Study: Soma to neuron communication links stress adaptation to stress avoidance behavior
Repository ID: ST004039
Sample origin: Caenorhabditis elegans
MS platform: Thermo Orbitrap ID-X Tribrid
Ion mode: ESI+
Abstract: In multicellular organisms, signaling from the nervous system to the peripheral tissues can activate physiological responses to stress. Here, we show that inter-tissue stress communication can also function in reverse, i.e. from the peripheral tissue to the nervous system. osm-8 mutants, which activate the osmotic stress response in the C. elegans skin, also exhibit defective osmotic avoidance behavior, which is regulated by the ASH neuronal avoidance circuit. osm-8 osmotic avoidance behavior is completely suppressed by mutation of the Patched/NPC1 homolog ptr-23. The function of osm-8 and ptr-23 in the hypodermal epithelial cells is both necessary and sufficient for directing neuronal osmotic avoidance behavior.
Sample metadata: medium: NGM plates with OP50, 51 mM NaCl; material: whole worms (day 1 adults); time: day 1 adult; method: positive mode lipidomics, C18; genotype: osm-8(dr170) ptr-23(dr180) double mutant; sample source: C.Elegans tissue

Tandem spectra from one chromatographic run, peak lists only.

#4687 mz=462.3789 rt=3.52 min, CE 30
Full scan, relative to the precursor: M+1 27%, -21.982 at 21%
peaks = [(88.1120, 999), (97.0646, 781), (99.0436, 690), (115.0740, 939), (136.8186, 725)]

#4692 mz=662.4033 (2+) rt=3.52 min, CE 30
peaks = [(184.0733, 999), (216.1230, 76), (555.3453, 44), (662.4041, 175)]

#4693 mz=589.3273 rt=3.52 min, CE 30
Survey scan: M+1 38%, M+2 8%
peaks = [(102.0915, 595), (119.0857, 710), (123.1168, 999), (161.1670, 426), (184.0739, 741)]

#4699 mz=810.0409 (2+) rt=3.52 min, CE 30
peaks = [(166.1590, 73), (184.0732, 971), (202.1079, 110), (285.1817, 67), (302.1960, 65), (385.2702, 189), (467.3504, 92), (517.3559, 94), (617.9033, 131), (618.4061, 93), (658.9432, 122), (659.4484, 130), (810.0409, 999), (1151.7158, 119), (1152.7445, 100), (1434.9153, 159), (1435.9120, 164), (1436.9127, 70)]

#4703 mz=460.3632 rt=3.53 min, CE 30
peaks = [(59.3746, 316), (61.6157, 327), (82.2352, 317), (102.1281, 437), (104.4452, 368), (119.0856, 999), (257.4218, 388), (345.2954, 334)]

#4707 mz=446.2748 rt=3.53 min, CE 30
peaks = [(62.0135, 397), (88.1121, 999), (184.0736, 523), (319.3394, 388), (337.2760, 592), (362.6629, 405)]

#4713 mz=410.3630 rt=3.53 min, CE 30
peaks = [(59.0603, 999), (127.1119, 824), (133.0647, 378), (184.0722, 383), (186.2229, 290), (267.2312, 532)]

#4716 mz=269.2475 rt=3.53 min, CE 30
peaks = [(70.0649, 601), (85.0213, 578), (109.1013, 999), (136.8769, 627)]

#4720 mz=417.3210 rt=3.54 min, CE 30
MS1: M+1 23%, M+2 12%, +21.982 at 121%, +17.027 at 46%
peaks = [(59.0603, 823), (71.0496, 550), (88.1117, 590), (121.1010, 617), (135.1178, 548), (137.0973, 628), (184.0736, 634), (265.2537, 661), (339.2889, 999)]

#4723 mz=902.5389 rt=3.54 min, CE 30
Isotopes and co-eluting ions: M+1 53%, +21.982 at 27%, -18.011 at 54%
peaks = [(184.0732, 999)]

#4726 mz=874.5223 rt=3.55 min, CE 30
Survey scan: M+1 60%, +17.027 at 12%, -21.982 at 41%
peaks = [(184.0732, 999), (185.0768, 33), (874.5254, 33)]

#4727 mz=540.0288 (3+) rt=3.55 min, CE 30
peaks = [(166.1595, 113), (202.1073, 341), (234.1785, 133), (284.1861, 164), (327.2023, 228), (334.7275, 572), (335.2291, 236), (375.7672, 223), (476.3161, 245), (476.8197, 133), (485.2865, 200), (540.0282, 999), (585.3738, 318), (586.3830, 129), (717.9584, 405), (718.4594, 363), (718.9631, 166), (868.5569, 273)]

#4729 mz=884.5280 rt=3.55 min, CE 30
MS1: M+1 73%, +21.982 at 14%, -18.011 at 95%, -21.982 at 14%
peaks = [(184.0731, 999)]

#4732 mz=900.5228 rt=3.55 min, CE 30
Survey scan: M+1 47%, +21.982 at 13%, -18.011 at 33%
peaks = [(184.0731, 999), (717.4681, 35)]

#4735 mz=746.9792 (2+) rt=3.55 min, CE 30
peaks = [(166.1599, 34), (184.0732, 999), (184.1695, 127), (185.0768, 54), (202.1080, 62), (216.1227, 164), (454.7976, 34), (539.3630, 35), (555.3483, 42), (563.3721, 54), (596.3846, 61), (596.8917, 44), (639.9227, 35), (640.4267, 65), (696.9356, 40), (746.9793, 421), (1195.7518, 48), (1309.7906, 35)]

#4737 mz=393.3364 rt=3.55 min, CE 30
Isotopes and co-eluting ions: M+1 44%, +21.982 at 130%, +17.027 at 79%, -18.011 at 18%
peaks = [(62.8977, 282), (95.0854, 371), (109.1009, 702), (111.9624, 342), (123.1165, 417), (127.1119, 867), (133.0860, 384), (184.0726, 719), (305.2456, 554), (375.3235, 999)]

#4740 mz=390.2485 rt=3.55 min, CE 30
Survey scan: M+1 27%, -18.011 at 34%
peaks = [(88.1117, 630), (144.0261, 626), (144.8213, 582), (149.0240, 608), (167.8278, 565), (184.0751, 999), (276.7690, 579)]

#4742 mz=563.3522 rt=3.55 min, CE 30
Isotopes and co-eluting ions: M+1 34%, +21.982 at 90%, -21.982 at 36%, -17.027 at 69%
peaks = [(88.1121, 371), (110.9158, 351), (119.0859, 529), (139.0867, 999), (149.0738, 526), (234.1859, 394), (327.2876, 792)]

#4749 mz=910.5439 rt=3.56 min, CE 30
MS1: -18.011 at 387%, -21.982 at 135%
peaks = [(184.0732, 999), (185.0777, 32), (727.4677, 48)]

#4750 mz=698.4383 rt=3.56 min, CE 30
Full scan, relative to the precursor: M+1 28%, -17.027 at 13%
peaks = [(184.0732, 999), (185.0764, 32), (698.4293, 39)]

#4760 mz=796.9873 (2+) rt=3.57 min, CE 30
peaks = [(166.1590, 124), (184.0732, 999), (184.1695, 345), (202.1076, 178), (216.1229, 419), (285.1813, 133), (298.2011, 89), (360.1641, 102), (548.3376, 146), (589.3784, 77), (646.3911, 103), (646.8961, 72), (689.9236, 150), (690.4266, 109), (746.9420, 71), (796.9869, 837), (1295.7649, 100), (1296.7791, 83)]

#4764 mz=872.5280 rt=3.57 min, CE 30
peaks = [(184.0732, 999), (185.0768, 38), (872.5250, 52)]

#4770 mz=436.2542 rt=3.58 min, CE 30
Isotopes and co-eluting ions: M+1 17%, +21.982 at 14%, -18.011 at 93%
peaks = [(85.6591, 812), (99.0434, 999), (240.9518, 990), (286.6656, 874)]

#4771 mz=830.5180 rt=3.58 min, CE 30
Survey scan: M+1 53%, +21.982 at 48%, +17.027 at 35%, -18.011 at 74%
peaks = [(184.0731, 999), (185.0767, 33), (830.5204, 33)]

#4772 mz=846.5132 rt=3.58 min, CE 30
peaks = [(184.0732, 999)]

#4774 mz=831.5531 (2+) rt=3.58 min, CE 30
peaks = [(184.0732, 999), (184.1686, 84), (185.0766, 105), (202.1072, 32), (539.3701, 30), (680.9508, 35), (681.4620, 39), (831.5514, 407), (1195.7532, 32), (1478.9353, 44)]

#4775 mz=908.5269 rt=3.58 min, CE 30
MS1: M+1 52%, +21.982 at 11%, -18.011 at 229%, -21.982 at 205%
peaks = [(125.0000, 37), (184.0732, 999), (185.0765, 61), (725.4573, 105), (849.4512, 45)]

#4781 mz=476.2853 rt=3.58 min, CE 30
peaks = [(88.1118, 929), (90.1031, 479), (101.0404, 491), (123.1168, 999), (136.9250, 453), (165.8750, 411), (202.1077, 514), (216.1221, 769), (260.1175, 535)]

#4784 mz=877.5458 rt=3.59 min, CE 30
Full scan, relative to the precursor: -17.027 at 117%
peaks = [(184.0732, 999), (185.0765, 53), (695.4435, 53)]

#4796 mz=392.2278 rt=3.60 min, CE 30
peaks = [(82.8981, 422), (88.1117, 732), (94.0719, 363), (97.0651, 458), (99.0441, 583), (101.0593, 464), (113.0597, 413), (123.0797, 523), (149.0234, 999), (150.0275, 486), (152.8845, 442), (184.0748, 385), (306.7942, 380)]

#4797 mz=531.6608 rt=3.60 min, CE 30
peaks = [(119.0853, 999), (120.0886, 64), (133.0647, 137)]

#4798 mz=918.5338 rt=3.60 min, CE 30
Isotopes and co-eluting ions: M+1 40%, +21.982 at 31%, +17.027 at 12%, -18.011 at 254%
peaks = [(184.0732, 999), (185.0769, 40)]

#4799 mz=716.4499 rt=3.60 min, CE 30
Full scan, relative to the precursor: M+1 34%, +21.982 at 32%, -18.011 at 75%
peaks = [(86.0966, 31), (89.0598, 40), (120.0572, 94), (133.0859, 39), (184.0732, 999), (185.0770, 31), (716.4509, 52)]

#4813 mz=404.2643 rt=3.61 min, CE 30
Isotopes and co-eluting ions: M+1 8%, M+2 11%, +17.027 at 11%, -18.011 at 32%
peaks = [(88.1121, 895), (97.0650, 459), (159.1415, 296), (172.8706, 279), (184.0731, 999), (244.9211, 277), (343.0341, 274)]

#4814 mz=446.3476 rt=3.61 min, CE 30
peaks = [(83.0854, 287), (88.1121, 805), (95.0854, 999), (113.0597, 317), (135.1150, 309), (137.0969, 298), (184.0725, 427), (303.2322, 822), (333.7545, 335), (337.2726, 330), (401.2769, 323), (438.7827, 300)]

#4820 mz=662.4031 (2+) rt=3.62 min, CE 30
peaks = [(184.0734, 999), (662.4075, 91)]

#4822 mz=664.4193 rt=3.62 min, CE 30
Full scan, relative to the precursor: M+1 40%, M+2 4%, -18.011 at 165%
peaks = [(184.0732, 999), (185.0766, 47)]

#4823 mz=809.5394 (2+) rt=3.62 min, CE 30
peaks = [(166.1589, 64), (184.0732, 214), (184.1693, 216), (202.1072, 106), (302.1950, 63), (385.2701, 141), (476.3175, 68), (485.2859, 60), (517.3568, 101), (617.9064, 133), (618.4082, 64), (658.9466, 157), (659.4469, 115), (809.5395, 999), (1151.7330, 121), (1152.7343, 62), (1434.9135, 155), (1435.9031, 105)]

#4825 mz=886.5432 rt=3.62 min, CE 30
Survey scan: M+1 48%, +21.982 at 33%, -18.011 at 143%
peaks = [(184.0731, 999)]

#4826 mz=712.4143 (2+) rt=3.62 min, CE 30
peaks = [(159.0657, 38), (166.1591, 41), (184.0732, 999), (202.1083, 79), (216.1229, 326), (285.1826, 48), (298.2020, 58), (360.1656, 39), (391.7451, 42), (463.7663, 50), (485.2870, 49), (499.3036, 37), (504.7985, 65), (605.3545, 123), (605.8534, 69), (653.3403, 41), (712.4164, 253), (1126.6296, 68)]

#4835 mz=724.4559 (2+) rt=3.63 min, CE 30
peaks = [(184.0732, 999), (202.1073, 152), (216.1228, 498), (284.1850, 91), (285.1808, 77), (385.2704, 96), (476.3161, 118), (485.2837, 93), (517.3558, 113), (574.3717, 93), (617.9077, 152), (618.4081, 97), (724.4500, 88), (725.9687, 100), (1151.7281, 123), (1152.7281, 73), (1265.7612, 149), (1266.7640, 87)]

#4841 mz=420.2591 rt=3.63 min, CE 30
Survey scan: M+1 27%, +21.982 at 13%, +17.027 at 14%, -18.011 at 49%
peaks = [(63.3291, 281), (88.1119, 388), (171.1387, 999), (184.0747, 411)]

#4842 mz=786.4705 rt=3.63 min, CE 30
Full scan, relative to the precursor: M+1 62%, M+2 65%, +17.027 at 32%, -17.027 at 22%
peaks = [(184.0732, 999), (185.0765, 31)]

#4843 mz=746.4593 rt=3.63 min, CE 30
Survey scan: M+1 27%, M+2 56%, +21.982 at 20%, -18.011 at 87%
peaks = [(86.0963, 45), (89.0597, 48), (133.0860, 39), (146.1177, 32), (184.0732, 999), (185.0772, 52), (202.1087, 31), (563.3727, 96), (687.3683, 38), (746.4620, 44)]

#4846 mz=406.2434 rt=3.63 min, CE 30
peaks = [(88.1114, 636), (123.1174, 914), (184.0738, 999), (202.1066, 846), (402.9403, 587)]

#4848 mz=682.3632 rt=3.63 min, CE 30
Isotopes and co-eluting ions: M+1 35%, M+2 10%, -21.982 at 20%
peaks = [(89.0566, 84), (146.9820, 103), (184.0731, 999), (185.0757, 83), (478.4580, 87), (499.3391, 343), (525.1789, 237), (581.2383, 814), (623.3289, 117), (637.3083, 541)]

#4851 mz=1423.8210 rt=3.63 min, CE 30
peaks = [(159.0660, 141), (166.1596, 168), (184.0732, 280), (202.1074, 121), (216.1229, 836), (285.1813, 113), (298.2012, 198), (360.1667, 270), (499.2984, 112), (522.8100, 97), (578.9968, 85), (581.3757, 78), (643.3441, 100), (782.4783, 119), (824.1491, 83), (1008.6097, 115), (1209.7023, 220), (1423.8168, 999)]

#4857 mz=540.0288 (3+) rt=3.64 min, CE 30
peaks = [(184.1693, 174), (202.1072, 294), (234.1771, 115), (284.1851, 131), (285.1824, 119), (327.1996, 114), (334.7275, 501), (335.2296, 187), (375.7674, 162), (476.3174, 275), (476.8185, 139), (485.2825, 199), (540.0291, 999), (585.3744, 262), (717.9589, 224), (718.4636, 184), (868.5554, 205), (869.5546, 111)]

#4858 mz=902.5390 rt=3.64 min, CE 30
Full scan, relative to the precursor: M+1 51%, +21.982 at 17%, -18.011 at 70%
peaks = [(184.0732, 999)]

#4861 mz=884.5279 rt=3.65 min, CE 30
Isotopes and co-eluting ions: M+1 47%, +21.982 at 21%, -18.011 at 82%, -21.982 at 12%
peaks = [(184.0732, 999)]

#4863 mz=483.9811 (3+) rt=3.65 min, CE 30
peaks = [(202.1074, 649), (216.1227, 999), (234.1776, 236), (284.1830, 462), (284.6839, 335), (285.1896, 177), (291.1951, 163), (334.7282, 781), (335.2261, 178), (391.7418, 418), (392.2487, 210), (412.2703, 553), (412.6084, 193), (483.9807, 965), (576.3719, 274), (585.3752, 409), (633.3856, 265), (699.4089, 372)]

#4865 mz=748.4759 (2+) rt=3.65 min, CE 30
peaks = [(184.0732, 999), (698.4391, 56), (748.4686, 66)]

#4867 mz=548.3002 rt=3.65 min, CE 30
peaks = [(88.1118, 427), (102.1273, 272), (104.1072, 538), (119.0855, 611), (123.1174, 397), (144.1018, 362), (184.0738, 999), (252.8192, 267), (319.7778, 271), (349.0009, 269), (546.2208, 272)]

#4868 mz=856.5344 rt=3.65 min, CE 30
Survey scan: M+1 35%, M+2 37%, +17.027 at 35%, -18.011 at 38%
peaks = [(184.0731, 999), (185.0761, 31), (856.5339, 32)]

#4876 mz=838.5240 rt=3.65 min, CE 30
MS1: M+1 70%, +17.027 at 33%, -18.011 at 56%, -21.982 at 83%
peaks = [(184.0731, 999), (185.0774, 47), (655.4450, 33)]

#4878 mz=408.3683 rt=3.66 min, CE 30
peaks = [(59.0491, 394), (89.0597, 729), (133.0855, 844), (184.0719, 575), (195.1225, 999)]

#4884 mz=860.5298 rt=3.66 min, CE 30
peaks = [(184.0731, 999), (185.0760, 57)]

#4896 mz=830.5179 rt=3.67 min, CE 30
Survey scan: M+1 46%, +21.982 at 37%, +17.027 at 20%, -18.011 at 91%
peaks = [(184.0732, 999), (784.4735, 48), (830.5218, 34)]

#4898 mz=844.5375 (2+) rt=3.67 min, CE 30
peaks = [(166.1588, 137), (184.0732, 999), (202.1070, 146), (216.1227, 189), (284.1853, 69), (285.1813, 81), (298.2014, 152), (312.7152, 91), (341.2444, 86), (423.3216, 76), (485.2830, 71), (636.9313, 56), (779.0224, 59), (824.5214, 56), (844.5421, 455), (1107.7142, 68), (1390.8877, 79), (1391.8854, 64)]

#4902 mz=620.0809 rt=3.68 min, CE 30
peaks = [(84.0807, 38), (123.1166, 59), (184.0731, 999), (202.1073, 63), (312.7139, 31), (479.3309, 34), (620.0772, 30)]

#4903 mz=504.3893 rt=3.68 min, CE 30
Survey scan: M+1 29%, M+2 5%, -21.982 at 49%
peaks = [(56.9736, 504), (88.1121, 999), (184.0744, 767), (184.8033, 508), (264.9814, 601), (340.9350, 587), (355.9827, 618), (381.2976, 862)]

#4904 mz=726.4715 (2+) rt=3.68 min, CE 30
peaks = [(166.1588, 68), (184.0733, 999), (202.1077, 147), (216.1228, 471), (217.1266, 127), (285.1826, 107), (298.2025, 71), (485.2860, 71), (517.8579, 96), (518.3561, 96), (618.4083, 66), (618.9067, 168), (619.4095, 73), (726.4709, 585), (1152.7449, 75), (1153.7407, 110), (1266.7699, 83), (1267.7690, 149)]

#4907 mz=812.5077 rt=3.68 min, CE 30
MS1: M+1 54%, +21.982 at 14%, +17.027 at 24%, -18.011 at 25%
peaks = [(86.0962, 37), (184.0732, 999), (812.5070, 37)]

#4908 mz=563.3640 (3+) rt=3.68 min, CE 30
peaks = [(166.1593, 119), (202.1074, 461), (216.1228, 527), (284.1850, 167), (284.6836, 159), (285.1830, 161), (312.7146, 499), (341.2449, 167), (391.7428, 148), (454.3037, 127), (485.2874, 194), (491.9918, 199), (492.3303, 241), (492.6586, 122), (533.3349, 145), (541.3486, 203), (563.3627, 999), (695.9473, 122)]

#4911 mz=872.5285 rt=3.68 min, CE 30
peaks = [(184.0731, 999), (185.0764, 44)]

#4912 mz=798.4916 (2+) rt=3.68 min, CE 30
peaks = [(184.0732, 999), (185.0772, 31), (798.4915, 74)]

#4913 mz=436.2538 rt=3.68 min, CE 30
peaks = [(59.0490, 430), (87.0442, 430), (99.0440, 486), (105.1427, 519), (124.0581, 415), (131.0706, 634), (151.0972, 999), (184.0729, 500), (192.9168, 473), (225.8831, 432), (228.2298, 491), (367.2652, 467)]

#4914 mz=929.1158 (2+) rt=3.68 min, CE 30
peaks = [(166.1590, 118), (184.0732, 901), (184.1687, 208), (202.1068, 87), (285.1808, 92), (341.2430, 166), (385.2701, 67), (423.3234, 95), (658.9424, 74), (759.4888, 156), (759.9969, 72), (778.5197, 67), (929.1161, 999), (1151.7251, 75), (1434.9205, 101), (1435.9200, 66), (1674.0557, 76), (1675.0640, 67)]

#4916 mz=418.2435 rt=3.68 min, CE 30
peaks = [(62.7031, 518), (72.4461, 520), (88.1123, 999), (88.5071, 465), (143.5392, 517), (343.2780, 525)]

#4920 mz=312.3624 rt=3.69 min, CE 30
peaks = [(62.0599, 531), (86.9846, 62), (98.9118, 80), (109.9860, 62), (121.1017, 79), (158.1047, 70), (223.0078, 62), (312.3620, 999)]

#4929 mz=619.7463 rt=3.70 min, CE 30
peaks = [(123.1165, 37), (184.0732, 999), (202.1073, 39), (312.7130, 31)]

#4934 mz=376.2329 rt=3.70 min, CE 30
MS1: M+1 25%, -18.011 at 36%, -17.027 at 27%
peaks = [(88.1117, 857), (99.0443, 999), (101.0599, 697), (184.0738, 987), (217.0564, 703), (247.1455, 611)]

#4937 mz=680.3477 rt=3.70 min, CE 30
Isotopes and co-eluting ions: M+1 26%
peaks = [(77.8957, 33), (84.0808, 47), (102.0915, 60), (184.0731, 999), (185.0760, 61), (203.2602, 32), (337.0217, 45), (489.3510, 39), (516.8124, 31), (525.1793, 96), (581.2437, 496), (637.3069, 276)]

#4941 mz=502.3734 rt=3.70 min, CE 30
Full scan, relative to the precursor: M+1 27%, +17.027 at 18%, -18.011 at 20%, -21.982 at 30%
peaks = [(57.9349, 543), (70.0258, 487), (88.1117, 933), (196.9760, 559), (237.0192, 557), (265.2567, 502), (381.2982, 999)]
